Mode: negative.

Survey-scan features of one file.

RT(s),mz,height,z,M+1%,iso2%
517,162.979,1.4e1,-,-,-
517,195.811,1.3e1,-,-,-
517,117.933,1.1e1,-,-,-
517,161.854,9.1e0,-,-,-
517,576.125,8.1e0,-,-,-
517,215.865,7.4e0,-,-,-
517,164.833,7.1e0,-,-,-
517,135.902,7.1e0,-,-,-
517,123.900,6.1e0,-,-,-
518,100.931,2.2e1,-,-,-
519,206.973,1.7e1,-,-,-
519,146.936,1.6e1,-,-,-
519,180.856,7.1e0,-,-,-
519,136.890,5.1e0,-,-,-
519,196.874,2.0e0,-,-,-
520,118.992,7.1e0,-,-,-
520,265.154,3.0e0,-,-,-
520,325.191,2.0e0,-,-,-
520,125.875,3.6e1,-,-,-
520,143.867,7.1e0,-,-,-
520,130.880,4.1e0,-,-,-
520,1773.126,2.0e0,-,-,-
521,145.929,1.2e1,-,-,-
521,134.892,1.6e1,-,-,-
521,134.987,1.1e1,-,-,-
522,162.843,1.9e1,-,-,-
522,172.866,1.1e1,-,-,-
522,207.834,9.1e0,-,-,-
522,168.831,6.1e0,-,-,-
522,368.963,4.1e0,-,-,-
522,129.866,8.1e0,-,-,-
522,152.896,5.1e0,-,-,-
522,156.863,2.0e0,-,-,-
523,378.757,7.1e0,-,-,-
523,151.872,5.1e0,-,-,-
524,160.844,1.9e1,-,-,-
524,118.010,2.0e0,-,-,-
524,145.871,2.0e0,-,-,-
524,102.948,2.7e1,-,-,-
524,218.861,1.1e1,-,-,-
525,134.983,1.3e1,-,-,-
525,323.743,2.0e0,-,-,-
525,169.898,6.1e0,-,-,-
525,162.937,2.0e0,-,-,-
526,187.978,9.7e0,-,-,-
526,143.994,3.0e0,-,-,-
526,170.832,1.0e1,-,-,-
526,157.866,6.1e0,-,-,-
527,215.871,7.7e0,-,-,-
527,250.837,4.1e0,-,-,-
527,125.873,3.5e1,-,-,-
527,199.805,6.1e0,-,-,-
528,161.850,9.1e0,-,-,-
528,174.824,5.1e0,-,-,-
528,177.919,4.1e0,-,-,-
528,150.902,4.1e0,-,-,-
528,615.612,2.0e0,-,-,-
529,141.866,9.1e0,-,-,-
529,141.871,8.1e0,-,-,-
530,447.114,1.0e1,-,-,-
530,1053.407,2.0e0,-,-,-
531,125.927,2.0e1,1,15,-
531,135.897,1.7e1,-,-,-
531,197.805,1.4e1,-,-,-
531,134.899,1.2e1,-,-,-
531,143.865,7.1e0,-,-,-
531,186.887,3.0e0,-,-,-
531,105.932,3.0e0,-,-,-
532,659.071,2.0e0,-,-,-
532,162.982,1.6e1,-,-,-
532,447.132,1.4e1,-,-,-
532,103.919,1.2e1,-,-,-
532,118.989,6.6e0,-,-,-
533,161.877,8.3e0,-,-,-
533,168.831,8.1e0,-,-,-
533,164.835,5.1e0,-,-,-
533,129.870,4.7e0,-,-,-
533,625.652,2.0e0,-,-,-
533,405.270,1.1e1,-,-,-
534,119.912,5.1e0,-,-,-
534,215.867,9.1e0,-,-,-
534,179.844,5.7e0,-,-,-
535,122.892,9.1e0,-,-,-
535,118.922,6.7e0,-,-,-
536,170.830,1.0e1,-,-,-
536,136.890,7.1e0,-,-,-
536,101.933,5.4e0,-,-,-
536,143.865,6.1e0,-,-,-
537,510.022,2.9e1,-,-,-
537,146.937,1.9e1,-,-,-
537,556.006,1.7e1,-,-,-
537,206.969,1.5e1,-,-,-
537,103.917,1.0e1,-,-,-
537,153.876,4.1e0,-,-,-
537,647.007,3.1e1,-,-,-
537,824.226,6.1e0,-,-,-
537,101.940,4.1e0,-,-,-
537,199.810,4.1e0,-,-,-
538,183.014,1.5e1,-,-,-
539,520.051,2.2e1,-,-,-
